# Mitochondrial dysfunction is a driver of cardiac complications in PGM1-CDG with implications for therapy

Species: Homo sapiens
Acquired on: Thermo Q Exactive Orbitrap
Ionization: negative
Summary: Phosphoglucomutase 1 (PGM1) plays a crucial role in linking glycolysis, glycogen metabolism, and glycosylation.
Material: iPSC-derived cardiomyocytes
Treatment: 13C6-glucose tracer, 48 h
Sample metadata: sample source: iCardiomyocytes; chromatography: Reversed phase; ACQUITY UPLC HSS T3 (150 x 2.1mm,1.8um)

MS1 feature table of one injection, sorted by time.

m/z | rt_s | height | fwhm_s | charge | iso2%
129.019 | 1227 | 6.1e5 | 105 | - | -
132.923 | 1227 | 4.3e6 | 31 | - | -
147.030 | 1228 | 1.7e6 | 5 | 1 | -
147.030 | 1232 | 1.8e6 | 8 | - | -
250.108 | 1232 | 5.5e5 | 27 | - | -
224.129 | 1233 | 1.9e6 | 56 | - | -
130.944 | 1234 | 1.4e7 | 3 | - | -
141.017 | 1237 | 1.6e7 | 4 | - | -
147.030 | 1238 | 1.8e6 | 3 | - | -
130.944 | 1239 | 1.5e7 | 14 | - | -
399.322 | 1239 | 1.4e6 | 45 | - | -
595.943 | 1242 | 7.4e5 | 21 | 1 | -
618.921 | 1243 | 7.7e5 | 25 | 1 | -
147.030 | 1244 | 1.9e6 | 5 | - | -
96.960 | 1244 | 1.6e6 | 46 | - | -
623.938 | 1244 | 6.4e5 | 23 | - | -
532.987 | 1245 | 1.1e6 | 43 | 1 | 12
590.926 | 1245 | 1.0e6 | 23 | - | -
212.075 | 1247 | 1.3e7 | 8 | - | -
508.999 | 1247 | 4.7e6 | 17 | - | -
145.014 | 1247 | 3.9e6 | 83 | 1 | -
527.971 | 1247 | 1.6e6 | 43 | 1 | -
510.002 | 1248 | 6.5e6 | 16 | - | -
133.014 | 1248 | 4.0e6 | 60 | 1 | -
191.020 | 1248 | 3.4e6 | 21 | - | -
194.030 | 1248 | 7.4e5 | 24 | - | -
534.953 | 1249 | 6.6e5 | 18 | - | -
192.023 | 1250 | 5.7e5 | 22 | - | -
212.075 | 1250 | 1.2e7 | 3 | - | -
147.030 | 1250 | 2.0e6 | 6 | - | -
193.026 | 1252 | 1.2e6 | 23 | - | -
195.033 | 1252 | 7.3e5 | 30 | - | -
212.075 | 1253 | 1.2e7 | 5 | - | -
241.105 | 1254 | 5.1e5 | 36 | - | -
499.412 | 1254 | 5.7e5 | 14 | 1 | -
133.014 | 1255 | 4.7e6 | 20 | - | -
319.212 | 1255 | 2.0e6 | 11 | 1 | -
116.929 | 1256 | 1.0e7 | 6 | - | -
119.035 | 1256 | 5.0e6 | 218 | - | -
159.099 | 1256 | 1.1e6 | 12 | - | -
141.092 | 1257 | 9.7e6 | 11 | - | -
212.075 | 1257 | 1.3e7 | 3 | - | -
242.139 | 1258 | 2.3e6 | 18 | 1 | -
142.124 | 1258 | 7.2e6 | 7 | 1 | -
141.017 | 1264 | 1.1e7 | 6 | - | -
159.106 | 1264 | 5.2e5 | 12 | - | -
130.944 | 1265 | 9.4e6 | 3 | - | -
186.113 | 1265 | 4.5e6 | 24 | 1 | -
175.061 | 1265 | 7.6e5 | 111 | - | -
116.929 | 1265 | 9.0e6 | 4 | - | -
333.090 | 1267 | 7.0e5 | 10 | 1 | -
256.119 | 1268 | 6.1e5 | 72 | - | -
200.859 | 1269 | 6.2e5 | 30 | - | -
141.017 | 1270 | 1.2e7 | 6 | - | -
116.928 | 1270 | 7.6e6 | 2 | - | -
184.098 | 1270 | 4.2e6 | 16 | 1 | -
212.075 | 1270 | 1.3e7 | 12 | - | -
133.014 | 1272 | 3.1e6 | 44 | - | -
141.017 | 1274 | 1.1e7 | 4 | - | -
116.929 | 1274 | 7.6e6 | 9 | - | -
141.092 | 1281 | 5.4e6 | 12 | - | -
130.944 | 1282 | 1.1e7 | 20 | - | -
286.238 | 1282 | 3.4e6 | 31 | 1 | -
116.928 | 1286 | 8.3e6 | 9 | - | -
157.087 | 1286 | 1.5e7 | 6 | 1 | -
143.071 | 1286 | 2.3e6 | 20 | 1 | -
113.097 | 1287 | 3.7e6 | 20 | - | -
464.105 | 1288 | 1.3e6 | 63 | 1 | -
157.087 | 1289 | 1.5e7 | 3 | - | -
326.196 | 1289 | 6.9e5 | 26 | 1 | -
212.165 | 1289 | 1.3e6 | 30 | - | -
157.087 | 1292 | 1.4e7 | 10 | - | -
201.113 | 1292 | 7.3e5 | 16 | - | -
116.928 | 1292 | 9.8e6 | 5 | - | -
147.030 | 1292 | 8.0e5 | 10 | - | -
244.155 | 1294 | 1.4e7 | 16 | 1 | 1
130.944 | 1294 | 1.3e7 | 10 | - | -
130.944 | 1296 | 1.3e7 | 2 | - | -
214.108 | 1296 | 9.9e5 | 46 | - | -
130.087 | 1296 | 5.9e5 | 81 | - | -
116.928 | 1299 | 9.9e6 | 5 | - | -
115.922 | 1299 | 6.3e5 | 2 | - | -
116.929 | 1300 | 9.7e6 | 4 | - | -
252.124 | 1302 | 5.2e5 | 35 | - | -
210.150 | 1303 | 1.4e7 | 24 | 1 | 1
147.030 | 1305 | 8.2e5 | 10 | - | -
130.944 | 1305 | 1.4e7 | 8 | - | -
103.040 | 1305 | 5.9e6 | 204 | - | -
173.082 | 1305 | 4.6e6 | 16 | 1 | -
216.124 | 1306 | 1.9e6 | 14 | 1 | -
184.098 | 1307 | 9.7e6 | 14 | 1 | -
271.155 | 1307 | 1.0e6 | 21 | 1 | -
286.165 | 1308 | 1.8e6 | 24 | - | -
130.944 | 1309 | 1.5e7 | 4 | - | -
116.928 | 1309 | 1.1e7 | 6 | - | -
218.139 | 1310 | 7.6e6 | 182 | 1 | -
130.944 | 1311 | 1.6e7 | 8 | - | -
141.092 | 1311 | 5.9e6 | 37 | - | -
115.040 | 1311 | 4.4e6 | 204 | - | -
171.103 | 1311 | 5.3e6 | 20 | 1 | -
198.150 | 1311 | 1.1e6 | 27 | 1 | -
147.030 | 1313 | 7.8e5 | 5 | - | -
200.129 | 1313 | 2.8e6 | 32 | 1 | -
240.070 | 1313 | 7.6e5 | 13 | - | -
159.122 | 1313 | 6.5e5 | 167 | - | -
156.103 | 1314 | 1.4e7 | 7 | - | -
128.108 | 1314 | 3.2e6 | 16 | 1 | -
168.103 | 1314 | 7.0e5 | 27 | - | -
422.203 | 1314 | 5.2e5 | 16 | - | -
294.132 | 1314 | 7.8e5 | 14 | - | -
114.092 | 1316 | 1.0e6 | 25 | - | -
198.113 | 1317 | 2.1e6 | 39 | - | -
192.139 | 1317 | 8.2e5 | 23 | 1 | -
441.297 | 1318 | 1.9e6 | 13 | 1 | -
230.139 | 1320 | 5.5e5 | 55 | - | -
274.165 | 1320 | 2.3e6 | 23 | - | -
147.030 | 1320 | 8.6e5 | 5 | - | -
130.944 | 1321 | 1.5e7 | 6 | - | -
317.207 | 1321 | 9.3e5 | 23 | 1 | -
264.137 | 1321 | 8.5e5 | 20 | 1 | 32
388.269 | 1322 | 6.9e5 | 21 | 1 | -
573.116 | 1322 | 5.9e6 | 13 | 1 | 12
316.176 | 1322 | 6.9e5 | 30 | - | -
595.097 | 1322 | 6.4e5 | 13 | 1 | -
209.118 | 1324 | 5.9e5 | 21 | - | -
223.145 | 1325 | 1.3e6 | 23 | 1 | -
147.030 | 1325 | 9.0e5 | 32 | - | -
342.227 | 1325 | 2.0e6 | 19 | 1 | -
282.207 | 1326 | 7.8e5 | 27 | - | -
158.119 | 1328 | 6.8e6 | 177 | - | -
130.944 | 1328 | 1.5e7 | 14 | - | -
116.928 | 1328 | 1.1e7 | 8 | - | -
240.124 | 1332 | 3.1e6 | 33 | 1 | -
325.249 | 1332 | 1.5e6 | 20 | - | -
174.113 | 1334 | 2.9e6 | 16 | 1 | -
232.155 | 1334 | 7.6e5 | 25 | 1 | -
272.186 | 1335 | 1.5e7 | 18 | 1 | -
185.082 | 1335 | 2.5e6 | 16 | 1 | -
258.171 | 1335 | 9.1e5 | 23 | 1 | -
287.241 | 1335 | 8.9e5 | 23 | - | -
100.077 | 1335 | 6.6e5 | 34 | - | -
199.097 | 1335 | 6.5e5 | 25 | - | -
99.009 | 1335 | 5.1e5 | 20 | - | -
212.165 | 1335 | 3.3e6 | 19 | 1 | -
286.238 | 1336 | 5.0e6 | 23 | - | -
268.119 | 1336 | 2.1e6 | 18 | 1 | -
256.155 | 1336 | 1.1e6 | 53 | 1 | -
196.061 | 1336 | 7.5e5 | 13 | - | -
154.124 | 1336 | 6.2e5 | 19 | - | -
314.233 | 1338 | 5.7e5 | 15 | - | -
513.428 | 1339 | 8.0e5 | 14 | 1 | -
352.157 | 1339 | 9.0e5 | 91 | - | -
529.422 | 1339 | 5.6e5 | 27 | - | -
142.087 | 1340 | 2.4e6 | 25 | - | -
154.087 | 1341 | 3.7e6 | 16 | 1 | -
227.176 | 1343 | 2.0e6 | 28 | - | -
353.280 | 1343 | 6.4e5 | 18 | 1 | -
510.329 | 1343 | 5.3e5 | 20 | - | -
201.124 | 1344 | 1.5e6 | 16 | - | -
302.261 | 1344 | 8.1e5 | 18 | - | -
226.108 | 1344 | 5.9e5 | 65 | - | -
168.989 | 1344 | 1.6e6 | 10 | - | -
231.171 | 1344 | 1.0e6 | 22 | 1 | -
212.979 | 1344 | 8.8e5 | 9 | - | -
307.111 | 1346 | 3.4e6 | 13 | 1 | 5
130.944 | 1348 | 1.7e7 | 5 | - | -
116.928 | 1348 | 1.1e7 | 27 | - | -
125.061 | 1348 | 2.8e6 | 39 | 1 | -
274.129 | 1348 | 5.3e5 | 29 | - | -
141.092 | 1349 | 6.7e6 | 34 | - | -
130.944 | 1350 | 1.5e7 | 9 | - | -
130.944 | 1351 | 1.4e7 | 2 | - | -
237.161 | 1353 | 9.7e5 | 17 | 1 | -
314.269 | 1354 | 1.0e6 | 15 | - | -
254.085 | 1354 | 8.6e5 | 19 | - | -
147.030 | 1355 | 6.6e5 | 14 | - | -
213.124 | 1355 | 9.4e5 | 14 | - | -
274.202 | 1357 | 2.4e6 | 31 | 1 | -
130.944 | 1358 | 1.6e7 | 20 | - | -
256.119 | 1358 | 1.0e6 | 16 | - | -
209.166 | 1362 | 1.5e7 | 20 | 1 | 1
270.243 | 1365 | 7.4e6 | 19 | 1 | -
302.196 | 1365 | 6.3e5 | 28 | - | -
260.150 | 1365 | 6.6e6 | 15 | 1 | -
131.035 | 1365 | 1.6e6 | 16 | - | -
224.165 | 1365 | 8.0e5 | 18 | - | -
159.103 | 1368 | 1.7e7 | 34 | - | -
228.160 | 1368 | 1.1e7 | 21 | 1 | -
284.186 | 1368 | 3.4e6 | 14 | 1 | -
185.129 | 1368 | 1.6e6 | 20 | - | -
141.092 | 1369 | 1.2e7 | 8 | - | -
284.222 | 1369 | 7.5e6 | 17 | 1 | -
183.102 | 1369 | 2.6e6 | 13 | 1 | -
214.145 | 1373 | 1.2e7 | 13 | 1 | -
242.139 | 1373 | 7.4e6 | 16 | 1 | -
113.061 | 1373 | 1.3e6 | 15 | - | -
115.076 | 1373 | 1.3e6 | 23 | - | -
210.077 | 1374 | 2.1e6 | 12 | 1 | 5
302.160 | 1374 | 1.6e6 | 16 | 1 | -
356.207 | 1374 | 1.3e6 | 16 | - | -
